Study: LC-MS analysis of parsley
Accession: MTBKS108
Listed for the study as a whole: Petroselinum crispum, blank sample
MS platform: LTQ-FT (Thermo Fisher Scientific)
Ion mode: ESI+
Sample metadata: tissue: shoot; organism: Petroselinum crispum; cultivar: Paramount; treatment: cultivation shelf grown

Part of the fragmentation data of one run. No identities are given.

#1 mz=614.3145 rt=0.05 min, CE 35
m=612.2866 h=35
m=574.0309 h=34
m=562.9549 h=100
m=562.5170 h=42
m=562.0812 h=61
m=561.2003 h=63
m=560.3264 h=61
m=552.8183 h=35
m=528.9042 h=27
m=519.2164 h=85
m=516.9706 h=51
m=483.7273 h=50
m=481.1353 h=67
m=425.3023 h=30

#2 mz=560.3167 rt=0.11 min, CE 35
m=519.5977 h=53
m=519.2149 h=100
m=518.8357 h=43
m=483.7269 h=48
m=482.4221 h=35
m=482.1021 h=45
m=481.7819 h=52
m=481.1327 h=44
m=469.2121 h=36
m=460.7394 h=64
m=373.7318 h=25
m=355.2366 h=26
m=265.0247 h=34
m=182.8453 h=20

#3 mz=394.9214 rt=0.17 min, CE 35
m=377.4005 h=87
m=377.3679 h=78
m=364.8360 h=75
m=309.0939 h=74
m=309.0327 h=85
m=277.1997 h=100
m=246.9812 h=75
m=241.8836 h=90
m=215.2335 h=78
m=215.2205 h=84
m=134.0854 h=73
m=114.9815 h=99
m=108.1230 h=81
m=108.1029 h=74

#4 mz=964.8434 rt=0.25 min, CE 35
m=959.6910 h=82
m=843.1066 h=71
m=750.2094 h=60
m=748.7767 h=24
m=677.0273 h=46
m=614.7393 h=73
m=614.3212 h=62
m=562.9567 h=100
m=561.1938 h=31
m=560.7651 h=28
m=560.3221 h=59
m=516.9761 h=30
m=483.0748 h=28
m=481.1339 h=36

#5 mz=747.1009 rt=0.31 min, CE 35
m=677.0262 h=46
m=614.7414 h=58
m=614.3156 h=100
m=563.8347 h=30
m=562.9539 h=70
m=562.5089 h=19
m=562.0725 h=27
m=520.9771 h=24
m=519.2153 h=31
m=518.0937 h=19
m=517.7202 h=23
m=517.2299 h=20
m=482.1050 h=28
m=481.7785 h=25

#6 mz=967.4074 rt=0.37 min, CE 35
m=962.2517 h=70
m=959.6899 h=44
m=843.1089 h=71
m=677.0290 h=35
m=614.7430 h=65
m=614.3039 h=100
m=563.8407 h=38
m=562.9514 h=47
m=561.2001 h=40
m=560.3248 h=47
m=520.7194 h=43
m=520.3395 h=29
m=517.4674 h=27
m=481.1375 h=35

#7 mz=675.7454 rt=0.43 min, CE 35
m=614.7439 h=48
m=614.3106 h=100
m=562.9539 h=72
m=562.0836 h=23
m=560.3274 h=53
m=520.3487 h=22
m=519.7067 h=20
m=519.2141 h=24
m=518.8367 h=27
m=517.4661 h=18
m=516.9742 h=24
m=480.7122 h=17
m=480.4912 h=16
m=394.9192 h=27

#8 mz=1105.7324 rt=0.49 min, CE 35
m=967.4240 h=53
m=959.6861 h=77
m=747.1035 h=48
m=677.0275 h=43
m=675.7554 h=50
m=673.2267 h=67
m=614.7383 h=80
m=614.3091 h=100
m=563.8397 h=53
m=562.9534 h=43
m=562.0729 h=36
m=561.1989 h=61
m=483.0688 h=36
m=479.8519 h=38

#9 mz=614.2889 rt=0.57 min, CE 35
m=562.8111 h=37
m=562.5099 h=64
m=560.7568 h=82
m=520.3403 h=100
m=518.8400 h=72
m=517.7150 h=51
m=517.5900 h=59
m=482.1052 h=93
m=474.2842 h=44
m=450.5055 h=74
m=387.9906 h=37
m=387.9022 h=41
m=292.1934 h=43
m=176.0517 h=51

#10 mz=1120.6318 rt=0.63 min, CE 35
m=1120.6250 h=36
m=967.4231 h=58
m=964.8299 h=32
m=959.6912 h=48
m=843.1005 h=41
m=839.1807 h=26
m=677.0206 h=38
m=614.7468 h=52
m=614.3102 h=100
m=562.9561 h=76
m=561.2014 h=29
m=560.3279 h=38
m=520.4651 h=26
m=519.2142 h=41

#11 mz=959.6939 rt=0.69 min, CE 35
m=843.1016 h=60
m=748.6412 h=22
m=677.0217 h=49
m=671.9688 h=24
m=614.3518 h=19
m=614.2856 h=100
m=613.6973 h=26
m=563.8343 h=49
m=563.5357 h=19
m=562.9527 h=82
m=520.7155 h=32
m=516.9761 h=26
m=481.1368 h=32
m=450.5092 h=26

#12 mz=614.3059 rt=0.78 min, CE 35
m=614.3002 h=80
m=612.6496 h=81
m=563.8376 h=71
m=562.9537 h=100
m=560.7649 h=54
m=520.3386 h=53
m=519.5911 h=47
m=518.8411 h=42
m=518.5864 h=32
m=518.0958 h=41
m=494.1512 h=34
m=481.1406 h=68
m=480.4934 h=62
m=450.5110 h=42

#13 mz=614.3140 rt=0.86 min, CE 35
m=564.8858 h=45
m=561.2005 h=95
m=560.7662 h=44
m=560.3244 h=100
m=558.5781 h=37
m=536.6691 h=30
m=520.7151 h=93
m=520.2141 h=44
m=519.9619 h=55
m=516.0793 h=32
m=481.7773 h=56
m=481.1386 h=51
m=480.4945 h=85
m=261.7654 h=34

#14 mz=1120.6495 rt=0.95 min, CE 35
m=1105.7396 h=68
m=967.4177 h=91
m=805.3623 h=43
m=747.0979 h=79
m=677.0276 h=57
m=671.9673 h=50
m=614.7424 h=88
m=610.5720 h=46
m=563.8406 h=53
m=562.9539 h=100
m=561.1996 h=92
m=519.5900 h=50
m=519.2103 h=58
m=517.9710 h=47

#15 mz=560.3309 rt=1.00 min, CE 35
m=560.3256 h=100
m=520.4687 h=66
m=520.3481 h=36
m=520.0925 h=39
m=519.7286 h=38
m=519.5933 h=47
m=518.8427 h=40
m=518.7075 h=46
m=517.9727 h=69
m=516.2325 h=57
m=506.0379 h=38
m=481.7794 h=75
m=481.1345 h=75
m=355.6656 h=41

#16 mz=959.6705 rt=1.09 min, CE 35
m=747.0964 h=63
m=677.0208 h=50
m=614.3136 h=100
m=562.9551 h=31
m=562.0743 h=45
m=561.6323 h=33
m=561.2003 h=42
m=520.7179 h=35
m=518.8363 h=29
m=518.4706 h=32
m=516.9658 h=27
m=502.5966 h=28
m=480.4927 h=38
m=448.2632 h=28

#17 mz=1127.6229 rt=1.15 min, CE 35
m=1127.6133 h=51
m=1125.8718 h=45
m=1124.1288 h=70
m=1122.3799 h=55
m=1120.6312 h=100
m=1105.7490 h=71
m=1062.2444 h=30
m=964.8391 h=53
m=959.6909 h=92
m=843.1074 h=81
m=841.1344 h=29
m=839.1762 h=33
m=560.3242 h=49
m=469.5144 h=28

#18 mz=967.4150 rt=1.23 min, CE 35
m=964.8281 h=93
m=957.1248 h=30
m=839.1694 h=40
m=750.2098 h=42
m=615.7964 h=44
m=614.2878 h=100
m=612.6503 h=49
m=562.9548 h=97
m=562.0724 h=30
m=560.3212 h=61
m=542.1177 h=25
m=519.7137 h=32
m=518.4659 h=27
m=517.7196 h=85

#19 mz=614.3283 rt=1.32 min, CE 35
m=612.6514 h=47
m=562.9578 h=100
m=562.0863 h=33
m=561.1987 h=48
m=560.7642 h=33
m=560.3314 h=53
m=520.7200 h=51
m=520.4688 h=39
m=518.8397 h=28
m=517.7200 h=42
m=517.3405 h=34
m=516.9745 h=49
m=481.1412 h=34
m=450.5125 h=40

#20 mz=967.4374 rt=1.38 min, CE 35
m=967.4262 h=75
m=964.8367 h=41
m=843.1089 h=87
m=747.0859 h=60
m=614.7434 h=100
m=610.5787 h=40
m=562.9573 h=30
m=562.0694 h=44
m=561.1996 h=81
m=560.7698 h=40
m=520.7167 h=32
m=519.9579 h=35
m=517.7208 h=77
m=516.9791 h=46

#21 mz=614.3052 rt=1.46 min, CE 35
m=614.3085 h=100
m=612.6530 h=34
m=589.7710 h=21
m=563.8395 h=36
m=562.9543 h=39
m=562.0734 h=25
m=561.2016 h=41
m=559.9001 h=21
m=518.7120 h=16
m=517.7221 h=57
m=507.0653 h=18
m=483.7281 h=21
m=199.1091 h=18
m=157.0247 h=17

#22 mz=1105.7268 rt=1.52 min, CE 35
m=967.4250 h=76
m=959.6802 h=71
m=748.6494 h=69
m=747.0865 h=43
m=677.0327 h=56
m=675.7487 h=55
m=614.2952 h=100
m=612.6440 h=49
m=563.8412 h=46
m=562.0727 h=48
m=561.1967 h=88
m=560.7609 h=42
m=560.3235 h=42
m=517.7197 h=79

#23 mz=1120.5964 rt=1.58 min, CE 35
m=1105.6948 h=42
m=967.4306 h=44
m=964.8304 h=85
m=959.6835 h=33
m=843.1095 h=65
m=677.0239 h=33
m=614.2851 h=100
m=612.6490 h=56
m=562.9539 h=42
m=561.1994 h=67
m=560.7625 h=38
m=560.3256 h=56
m=517.7181 h=51
m=516.9738 h=29

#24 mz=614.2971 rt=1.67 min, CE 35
m=612.6453 h=75
m=562.9540 h=100
m=562.5214 h=35
m=561.1972 h=86
m=560.7614 h=34
m=520.3397 h=34
m=519.7057 h=31
m=519.2163 h=61
m=518.8410 h=33
m=517.9729 h=31
m=517.7214 h=82
m=450.2289 h=27
m=422.8040 h=28
m=258.8817 h=28

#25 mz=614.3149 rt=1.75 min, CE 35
m=614.3171 h=100
m=612.6537 h=44
m=610.5739 h=21
m=563.8365 h=39
m=562.9501 h=24
m=562.0750 h=24
m=561.1988 h=45
m=560.7631 h=18
m=520.4631 h=18
m=517.7213 h=30
m=483.0819 h=20
m=481.1376 h=26
m=450.5096 h=26
m=327.7292 h=20

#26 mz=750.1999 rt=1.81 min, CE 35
m=748.6503 h=32
m=747.0892 h=42
m=675.7550 h=62
m=614.3066 h=100
m=563.8389 h=48
m=562.0728 h=43
m=560.3237 h=58
m=520.4667 h=39
m=518.4648 h=28
m=518.0994 h=27
m=517.7227 h=35
m=483.0757 h=27
m=481.1312 h=26
m=350.6914 h=25

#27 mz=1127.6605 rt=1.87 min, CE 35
m=1127.6587 h=45
m=1124.1395 h=50
m=1120.6199 h=55
m=1105.7557 h=36
m=967.4266 h=32
m=962.2430 h=46
m=959.6818 h=52
m=677.0218 h=43
m=673.2303 h=57
m=671.9723 h=40
m=614.3091 h=100
m=613.6996 h=29
m=612.6511 h=50
m=561.1959 h=37

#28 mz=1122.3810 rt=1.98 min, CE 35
m=1122.3705 h=70
m=1105.7546 h=35
m=967.4251 h=76
m=962.2481 h=100
m=959.6843 h=78
m=612.6475 h=34
m=562.9540 h=77
m=561.2012 h=74
m=560.7555 h=35
m=560.3218 h=59
m=520.7145 h=33
m=519.2118 h=67
m=517.7213 h=84
m=516.9836 h=41

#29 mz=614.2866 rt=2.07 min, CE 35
m=612.6499 h=76
m=589.3201 h=30
m=563.8358 h=77
m=562.9562 h=84
m=561.6407 h=32
m=560.7768 h=57
m=560.3256 h=100
m=520.3467 h=46
m=520.2228 h=34
m=517.7199 h=60
m=517.3448 h=33
m=480.7059 h=39
m=417.2330 h=33
m=228.0226 h=34

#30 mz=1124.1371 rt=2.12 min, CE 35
m=1122.3588 h=42
m=1120.6154 h=66
m=1105.7607 h=61
m=962.2508 h=90
m=959.6956 h=76
m=677.0215 h=48
m=675.7477 h=48
m=673.2311 h=78
m=563.8352 h=53
m=562.9557 h=86
m=519.2156 h=53
m=518.8388 h=43
m=517.7205 h=100
m=516.9743 h=44
